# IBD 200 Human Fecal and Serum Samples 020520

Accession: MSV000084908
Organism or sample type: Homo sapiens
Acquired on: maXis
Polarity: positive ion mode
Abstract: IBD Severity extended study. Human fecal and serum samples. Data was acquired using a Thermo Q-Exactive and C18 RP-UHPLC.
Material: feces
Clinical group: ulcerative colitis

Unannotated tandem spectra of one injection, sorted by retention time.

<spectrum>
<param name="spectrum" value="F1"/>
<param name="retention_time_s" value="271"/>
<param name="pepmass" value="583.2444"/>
<productMz>124.074 180.102 181.108 281.066 301.153 303.170 304.171 305.105 429.992 441.122 489.540</productMz>
<height>11 100 10 10 13 47 7 26 5 8 5</height>
</spectrum>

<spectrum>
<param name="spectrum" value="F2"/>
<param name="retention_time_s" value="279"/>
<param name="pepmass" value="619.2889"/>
<productMz>289.940 291.941 331.953 351.954 353.956 373.965 393.971 413.979 415.972 455.986 457.981 475.993 477.987 540.005 541.007 558.014</productMz>
<height>3 4 6 6 4 4 19 11 11 15 5 20 36 100 6 27</height>
</spectrum>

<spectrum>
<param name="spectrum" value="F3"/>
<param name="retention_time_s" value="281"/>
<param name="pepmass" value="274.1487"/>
<productMz>69.069 86.096 91.055 103.056 105.034 105.069 106.072 112.074 115.053 116.059 119.049 123.043 131.045 133.066 143.048 147.043 148.045 151.099 152.104 155.063 161.059 171.043 189.053 191.075 229.094 255.076</productMz>
<height>16 11 16 5 6 22 6 4 100 4 17 48 5 13 39 41 4 8 9 5 32 19 48 6 4 7</height>
</spectrum>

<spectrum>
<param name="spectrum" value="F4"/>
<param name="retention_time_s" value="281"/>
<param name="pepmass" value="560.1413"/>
<productMz>180.102 387.214 391.088 417.164 503.111 506.099 507.092 521.122 524.110 525.116 526.115 539.132 542.120 543.125 544.122</productMz>
<height>10 3 4 4 9 26 7 5 100 37 12 6 80 33 4</height>
</spectrum>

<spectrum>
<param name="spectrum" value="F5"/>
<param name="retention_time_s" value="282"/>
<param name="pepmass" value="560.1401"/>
<productMz>179.071 180.099 351.178 506.100 507.106 508.105 521.127 522.120 524.110 525.115 526.117 527.122 542.117 543.130 544.124</productMz>
<height>4 5 4 40 19 3 5 6 100 33 11 3 67 18 6</height>
</spectrum>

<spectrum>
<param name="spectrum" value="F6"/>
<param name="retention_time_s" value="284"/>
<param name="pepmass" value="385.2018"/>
<productMz>82.064 121.995 130.065 131.046 131.067 157.017 160.038 165.038 182.062 184.051 188.037 249.104 263.080 291.082 319.066 347.068 349.051 365.076</productMz>
<height>3 3 100 5 10 5 8 4 100 3 5 4 6 3 11 12 6 9</height>
</spectrum>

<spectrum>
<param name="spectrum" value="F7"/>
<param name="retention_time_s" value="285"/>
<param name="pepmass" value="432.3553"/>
<productMz>84.080 95.084 97.009 112.076 113.078 117.073 124.113 133.104 151.122 161.132 179.118 207.113 228.099 255.211 273.220 274.226 292.197 414.335 415.342 416.339 430.334</productMz>
<height>5 5 5 23 5 5 10 6 12 12 5 8 7 5 5 7 6 100 24 6 6</height>
</spectrum>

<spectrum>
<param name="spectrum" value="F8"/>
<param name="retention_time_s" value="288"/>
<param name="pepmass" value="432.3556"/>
<productMz>84.080 112.075 151.122 161.135 207.111 255.211 273.227 414.335 415.338 416.347</productMz>
<height>3 46 5 4 7 4 3 100 38 5</height>
</spectrum>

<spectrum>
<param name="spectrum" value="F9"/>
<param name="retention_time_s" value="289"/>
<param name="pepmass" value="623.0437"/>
<productMz>290.927 331.952 351.963 393.971 413.976 415.973 455.987 457.987 475.991 477.988 540.006 541.012 558.018</productMz>
<height>6 9 7 17 14 14 23 5 21 42 100 10 39</height>
</spectrum>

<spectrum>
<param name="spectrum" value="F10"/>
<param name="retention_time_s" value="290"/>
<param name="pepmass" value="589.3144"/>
<productMz>244.136 299.137 333.187 343.171 346.193 347.209 348.209 349.206 390.180 392.200 393.195 406.206 407.220 421.236 422.236 447.216 462.204 463.213 464.217 465.224 466.231 467.230</productMz>
<height>3 6 3 4 7 4 17 4 5 10 3 12 5 10 7 4 18 7 100 88 31 9</height>
</spectrum>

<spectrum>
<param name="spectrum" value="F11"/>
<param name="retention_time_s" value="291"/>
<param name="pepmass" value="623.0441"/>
<productMz>125.990 289.941 331.954 351.961 353.955 393.971 413.974 415.972 455.988 457.983 475.995 477.989 540.004 541.008 558.016</productMz>
<height>4 6 7 6 6 19 10 13 16 5 20 32 100 7 28</height>
</spectrum>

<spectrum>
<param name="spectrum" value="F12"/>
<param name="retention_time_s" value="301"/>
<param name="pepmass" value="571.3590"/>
<productMz>89.058 123.078 124.052 135.028 201.172 227.184 241.198 245.155 248.167 259.178 267.120 337.248 355.224 355.263 356.266 373.273 374.277 569.304</productMz>
<height>3 3 5 5 3 7 4 13 4 4 5 9 3 100 33 24 8 4</height>
</spectrum>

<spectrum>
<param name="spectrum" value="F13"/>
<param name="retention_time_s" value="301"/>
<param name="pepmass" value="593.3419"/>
<productMz>124.079 133.087 177.114 180.102 207.089 343.164 345.169 413.227 493.202</productMz>
<height>42 68 51 79 50 100 53 42 59</height>
</spectrum>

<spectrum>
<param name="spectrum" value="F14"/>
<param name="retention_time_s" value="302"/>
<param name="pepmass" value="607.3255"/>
<productMz>89.059 113.063 148.077 155.099 166.085 167.092 168.102 180.099 190.119 272.914 273.156 274.164 289.159 291.169 292.175 295.152 357.139 358.151 377.676 464.228 482.228</productMz>
<height>8 4 25 5 100 8 6 12 4 4 15 11 4 21 8 4 5 5 4 4 5</height>
</spectrum>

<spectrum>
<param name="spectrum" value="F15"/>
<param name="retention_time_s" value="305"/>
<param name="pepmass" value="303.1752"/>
<productMz>120.081 121.090 124.074 138.095 148.075 166.084 180.102 184.110 185.108 187.123 199.094 200.093 201.106 201.141 212.108 213.102 214.111 215.118 215.154 226.121 227.115 228.127 229.131 230.139 240.136 241.133 243.150 270.141</productMz>
<height>6 11 9 8 6 6 9 10 5 6 7 6 8 9 7 10 8 28 11 11 8 6 13 10 5 6 100 5</height>
</spectrum>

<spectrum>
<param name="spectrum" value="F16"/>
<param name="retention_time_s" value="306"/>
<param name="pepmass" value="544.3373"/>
<productMz>119.085 121.100 131.085 135.118 136.039 145.103 147.117 159.116 185.132 189.128 199.147 209.131 211.149 213.163 218.080 223.148 227.142 227.180 236.092 241.160 255.173 319.243 320.243 337.253 338.256 490.297 491.296 492.300</productMz>
<height>11 16 10 9 16 16 13 17 9 10 22 23 11 20 10 12 16 10 42 9 10 42 11 91 23 100 33 8</height>
</spectrum>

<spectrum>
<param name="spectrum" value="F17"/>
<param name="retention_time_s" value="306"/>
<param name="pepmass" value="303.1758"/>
<productMz>106.065 108.083 120.079 121.087 124.075 136.074 148.075 166.085 174.091 180.101 187.122 198.128 200.092 200.129 202.123 213.104 214.110 215.117 215.154 216.118 226.121 227.118 228.125 229.132 230.140 231.147 243.149 244.151</productMz>
<height>6 9 10 6 15 8 18 14 7 8 11 15 9 8 8 12 10 28 14 6 13 11 15 12 27 8 100 19</height>
</spectrum>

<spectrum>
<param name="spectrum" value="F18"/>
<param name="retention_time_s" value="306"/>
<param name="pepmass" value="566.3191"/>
<productMz>89.060 361.150 461.228 548.297 549.300 563.334</productMz>
<height>14 8 8 100 16 8</height>
</spectrum>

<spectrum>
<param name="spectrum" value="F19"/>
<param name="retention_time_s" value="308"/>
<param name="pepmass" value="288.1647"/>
<productMz>69.071 91.053 94.041 112.074 115.054 116.058 117.069 122.035 123.038 131.050 132.057 137.059 138.063 143.048 144.055 146.035 147.080 151.102 152.107 160.052 161.060 162.063 171.043 172.046 175.075 188.046 203.069 204.073</productMz>
<height>4 6 4 4 87 9 5 8 4 9 17 42 4 42 8 7 8 4 4 45 11 5 31 7 16 17 100 8</height>
</spectrum>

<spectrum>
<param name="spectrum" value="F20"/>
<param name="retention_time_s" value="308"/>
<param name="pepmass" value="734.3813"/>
<productMz>146.091 307.122 308.126 430.200 432.206 433.209 473.254 591.022</productMz>
<height>6 22 12 5 100 22 5 5</height>
</spectrum>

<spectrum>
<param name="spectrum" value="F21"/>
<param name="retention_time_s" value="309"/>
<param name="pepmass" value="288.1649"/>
<productMz>91.055 105.067 114.044 115.054 116.060 117.068 122.035 131.046 132.055 136.073 137.058 138.064 143.048 144.054 147.080 150.090 151.097 152.106 155.060 160.051 161.059 171.045 172.049 175.074 188.048 189.052 203.070 204.074</productMz>
<height>6 7 5 100 7 6 12 6 9 5 67 14 38 18 6 7 4 6 7 38 17 45 9 19 20 5 87 5</height>
</spectrum>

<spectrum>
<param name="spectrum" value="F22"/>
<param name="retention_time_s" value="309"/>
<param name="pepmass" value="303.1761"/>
<productMz>108.080 120.079 121.088 124.075 131.069 142.075 148.073 169.063 169.085 170.068 173.077 199.084 200.095 200.129 202.143 214.110 215.119 215.152 216.121 226.122 227.116 228.127 229.133 230.138 243.148 244.149 245.152 273.126</productMz>
<height>12 12 7 14 7 16 11 12 6 9 7 8 9 10 6 40 30 13 7 6 17 12 25 14 100 14 8 8</height>
</spectrum>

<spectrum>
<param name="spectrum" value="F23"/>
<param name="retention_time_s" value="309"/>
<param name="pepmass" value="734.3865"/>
<productMz>303.171 305.106 307.120 308.123 430.186 431.187 432.207 433.213 485.124</productMz>
<height>8 8 29 8 27 6 100 31 5</height>
</spectrum>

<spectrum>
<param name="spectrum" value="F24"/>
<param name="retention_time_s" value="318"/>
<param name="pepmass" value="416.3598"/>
<productMz>85.065 93.073 107.085 123.081 131.084 145.099 147.116 160.118 161.132 162.134 207.079 255.211 273.220 361.171 398.338 399.350</productMz>
<height>9 7 9 8 10 7 14 11 100 17 10 47 64 7 48 19</height>
</spectrum>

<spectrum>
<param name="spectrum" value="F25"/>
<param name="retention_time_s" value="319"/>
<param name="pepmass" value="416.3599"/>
<productMz>70.065 95.085 105.067 107.085 109.101 119.086 121.101 123.078 124.110 125.114 126.127 135.118 149.132 159.117 161.132 162.137 173.132 175.150 181.085 185.133 213.163 227.174 255.211 256.217 273.222 274.224 398.341 399.343</productMz>
<height>5 12 11 8 9 7 6 7 6 6 7 22 6 14 100 16 10 6 6 9 6 5 37 9 51 25 77 23</height>
</spectrum>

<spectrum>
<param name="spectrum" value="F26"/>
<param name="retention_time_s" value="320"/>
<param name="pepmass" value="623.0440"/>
<productMz>269.937 289.943 290.926 331.955 351.963 353.957 393.969 413.976 415.974 455.988 475.994 477.989 478.994 540.005 541.005 558.017</productMz>
<height>5 4 5 11 4 6 19 9 12 20 15 35 5 100 11 29</height>
</spectrum>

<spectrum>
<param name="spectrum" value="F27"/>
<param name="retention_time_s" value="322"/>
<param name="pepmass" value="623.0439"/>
<productMz>289.944 331.953 351.961 393.970 413.979 415.971 455.990 457.986 475.994 477.988 478.989 540.007 541.008 558.017 602.020</productMz>
<height>6 6 5 16 11 11 16 7 22 37 4 100 9 33 5</height>
</spectrum>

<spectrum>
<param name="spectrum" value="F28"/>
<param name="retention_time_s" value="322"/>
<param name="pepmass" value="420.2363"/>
<productMz>93.069 122.108 130.064 166.086 171.117 180.108 197.043 255.120 256.213 265.055 274.232 277.132 280.118 295.144 296.146 385.083 403.088 417.354</productMz>
<height>4 4 28 23 5 9 4 6 4 4 4 6 8 100 22 12 8 14</height>
</spectrum>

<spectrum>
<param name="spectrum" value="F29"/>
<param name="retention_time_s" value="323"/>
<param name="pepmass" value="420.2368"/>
<productMz>124.075 130.065 149.132 164.069 166.086 167.089 178.083 180.100 222.118 235.124 236.129 277.137 280.120 295.143 296.145 385.079</productMz>
<height>6 20 3 10 30 6 3 8 5 11 3 6 6 100 25 6</height>
</spectrum>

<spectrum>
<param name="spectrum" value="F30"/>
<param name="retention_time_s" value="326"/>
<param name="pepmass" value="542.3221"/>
<productMz>136.040 147.116 154.051 162.113 169.107 173.136 175.148 193.083 199.148 213.159 225.166 227.144 235.149 236.095 239.181 253.161 275.182 317.225 335.236 336.240 353.246 483.215 488.285 506.287 508.074 510.092 524.307 526.094</productMz>
<height>10 9 10 35 10 9 9 9 18 9 10 14 11 13 12 13 18 28 100 24 31 10 13 22 12 14 11 10</height>
</spectrum>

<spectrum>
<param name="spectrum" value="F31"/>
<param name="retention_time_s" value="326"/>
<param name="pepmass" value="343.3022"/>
<productMz>71.086 83.088 109.102 112.992 183.173 184.184 240.232 241.235</productMz>
<height>4 4 6 5 15 4 100 13</height>
</spectrum>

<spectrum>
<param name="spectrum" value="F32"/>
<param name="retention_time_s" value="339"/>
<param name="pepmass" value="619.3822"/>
<productMz>125.991 269.938 331.954 351.956 353.960 393.969 394.969 395.963 413.975 415.974 416.972 455.987 457.981 475.995 477.989 540.006 541.001 558.017 559.019</productMz>
<height>4 3 9 4 3 16 3 3 9 14 5 17 3 18 37 100 7 30 4</height>
</spectrum>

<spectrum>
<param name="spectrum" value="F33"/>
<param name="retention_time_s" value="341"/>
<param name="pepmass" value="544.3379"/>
<productMz>133.100 136.039 145.101 154.049 157.100 159.116 185.132 192.065 199.148 209.132 211.147 213.163 218.080 227.142 227.179 229.158 236.091 241.196 276.123 293.227 295.241 319.241 320.244 337.252 338.256 490.294 491.298 508.305</productMz>
<height>8 12 8 11 9 15 12 11 22 20 10 21 14 27 16 10 40 9 6 9 15 36 11 89 25 100 35 8</height>
</spectrum>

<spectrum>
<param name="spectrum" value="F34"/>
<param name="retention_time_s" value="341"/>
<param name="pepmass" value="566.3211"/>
<productMz>123.040 124.045 147.117 307.191 317.170 413.269 490.296 491.298 530.288 531.290 548.297 549.300 550.321 564.276</productMz>
<height>4 5 5 4 5 7 8 5 26 15 100 45 6 5</height>
</spectrum>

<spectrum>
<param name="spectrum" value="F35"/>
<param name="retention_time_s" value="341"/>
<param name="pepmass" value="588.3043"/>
<productMz>147.113 180.101 209.076 234.987 303.170 319.237 337.248 343.163 468.241 544.297 552.270 558.027 586.066</productMz>
<height>5 100 5 5 62 7 6 13 9 9 16 8 6</height>
</spectrum>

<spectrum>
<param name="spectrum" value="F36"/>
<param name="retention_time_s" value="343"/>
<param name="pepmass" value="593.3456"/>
<productMz>124.075 180.101 181.103 303.170 304.172 343.165 344.174 468.249 469.255</productMz>
<height>7 100 12 55 12 12 6 9 3</height>
</spectrum>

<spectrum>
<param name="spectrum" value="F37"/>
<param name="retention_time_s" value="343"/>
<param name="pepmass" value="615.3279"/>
<productMz>70.058 123.040 180.101 193.080 202.084 203.086 313.151 314.156 323.133 325.154 326.157 367.155 437.029 490.233 491.231 492.219 540.005 567.304</productMz>
<height>3 5 5 3 49 6 100 14 5 48 7 7 3 7 7 3 7 3</height>
</spectrum>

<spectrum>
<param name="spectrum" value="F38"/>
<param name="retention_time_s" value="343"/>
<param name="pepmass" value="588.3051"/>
<productMz>124.075 180.101 303.170 343.164 344.172 468.247 552.263 558.015</productMz>
<height>5 100 57 19 5 22 5 5</height>
</spectrum>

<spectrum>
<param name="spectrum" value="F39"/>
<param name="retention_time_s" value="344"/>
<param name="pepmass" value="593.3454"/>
<productMz>124.075 180.101 181.105 303.170 304.173 343.164 344.170 468.247</productMz>
<height>8 100 14 64 10 11 9 10</height>
</spectrum>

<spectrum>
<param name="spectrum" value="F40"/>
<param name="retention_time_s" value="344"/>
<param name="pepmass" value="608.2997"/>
<productMz>123.043 135.116 147.114 149.129 201.170 211.153 215.182 236.091 243.171 276.125 290.138 295.247 297.228 316.153 321.255 330.167 339.265 340.271 370.203 382.198 384.218 398.230 421.049 449.267 492.310 493.308 494.321 510.328</productMz>
<height>6 11 6 6 9 7 21 17 6 5 5 6 7 6 8 6 28 9 5 5 9 11 5 6 100 29 7 9</height>
</spectrum>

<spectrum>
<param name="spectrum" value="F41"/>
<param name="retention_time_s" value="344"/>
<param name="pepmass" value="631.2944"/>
<productMz>155.069 329.115 365.137 452.182 508.209 532.303 533.310 534.305 550.311 582.266 629.321</productMz>
<height>4 4 4 4 4 100 39 11 5 4 4</height>
</spectrum>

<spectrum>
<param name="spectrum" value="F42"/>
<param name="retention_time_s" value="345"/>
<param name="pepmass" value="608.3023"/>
<productMz>93.068 121.101 133.103 136.043 149.132 154.051 159.117 161.134 163.147 176.148 189.164 201.164 203.146 213.164 215.181 217.161 231.174 236.092 278.142 290.147 321.260 322.262 339.269 340.278 382.200 398.229 492.311 493.315</productMz>
<height>6 7 6 10 6 9 6 5 7 6 10 9 5 6 14 8 6 18 6 6 14 24 30 16 9 6 100 48</height>
</spectrum>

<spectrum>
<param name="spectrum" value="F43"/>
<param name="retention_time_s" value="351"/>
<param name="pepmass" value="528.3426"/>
<productMz>107.085 119.085 121.101 133.100 135.115 136.038 147.117 149.132 154.050 159.116 161.132 163.111 163.146 175.148 177.127 189.163 201.163 215.179 218.081 236.091 257.189 297.256 321.258 330.171 339.268 340.271 492.310 493.314</productMz>
<height>37 27 30 42 40 24 37 54 31 32 52 28 32 59 59 25 62 44 34 90 21 22 39 22 100 23 99 45</height>
</spectrum>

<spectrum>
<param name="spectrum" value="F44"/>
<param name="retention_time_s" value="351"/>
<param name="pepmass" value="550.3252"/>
<productMz>80.947 95.050 123.080 161.133 201.163 239.125 339.254 437.265 493.314 494.022 494.316 515.282 532.304 533.306 548.272</productMz>
<height>11 9 9 11 10 9 11 23 11 11 11 12 100 42 18</height>
</spectrum>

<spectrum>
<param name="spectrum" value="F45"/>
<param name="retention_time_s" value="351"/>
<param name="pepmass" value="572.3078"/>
<productMz>123.041 511.313 528.302 529.315 554.286</productMz>
<height>17 12 100 26 20</height>
</spectrum>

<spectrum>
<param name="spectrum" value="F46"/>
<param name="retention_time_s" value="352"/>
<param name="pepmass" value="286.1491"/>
<productMz>103.054 115.054 116.057 117.069 131.048 135.043 136.047 143.048 144.052 151.098 159.043 171.044 172.046 173.059 201.054 202.058</productMz>
<height>4 100 13 4 3 55 4 57 6 4 11 41 5 14 97 10</height>
</spectrum>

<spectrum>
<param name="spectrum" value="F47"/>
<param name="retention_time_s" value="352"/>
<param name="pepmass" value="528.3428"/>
<productMz>107.084 119.085 121.102 133.099 135.116 147.116 149.132 159.117 161.132 163.109 175.112 175.147 177.127 189.164 201.164 211.148 215.178 218.080 229.196 236.091 257.190 321.256 330.171 339.268 340.271 342.172 492.311 493.318</productMz>
<height>18 12 19 18 18 17 23 24 25 13 22 34 37 16 43 12 22 27 12 45 12 33 14 64 15 12 100 30</height>
</spectrum>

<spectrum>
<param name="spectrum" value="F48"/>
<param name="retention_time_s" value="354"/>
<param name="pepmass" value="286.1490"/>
<productMz>77.038 115.054 116.058 131.049 135.044 143.048 144.052 151.096 159.043 171.043 172.049 173.059 201.053 202.057</productMz>
<height>3 100 11 5 55 59 6 7 11 32 5 13 90 14</height>
</spectrum>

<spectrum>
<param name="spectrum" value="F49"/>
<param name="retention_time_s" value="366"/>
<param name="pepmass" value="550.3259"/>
<productMz>95.087 123.037 177.090 181.084 514.288 530.286 532.303 533.305 534.312 548.299</productMz>
<height>5 4 4 4 7 4 100 33 14 39</height>
</spectrum>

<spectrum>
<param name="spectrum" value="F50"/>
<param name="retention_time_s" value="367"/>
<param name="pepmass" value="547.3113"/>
<productMz>209.077 492.309 532.307 533.305 534.317</productMz>
<height>6 24 100 30 7</height>
</spectrum>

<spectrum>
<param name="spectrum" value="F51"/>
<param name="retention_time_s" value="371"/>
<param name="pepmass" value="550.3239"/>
<productMz>80.946 197.078 530.290 531.287 532.303 533.306 548.296</productMz>
<height>4 5 5 4 37 15 100</height>
</spectrum>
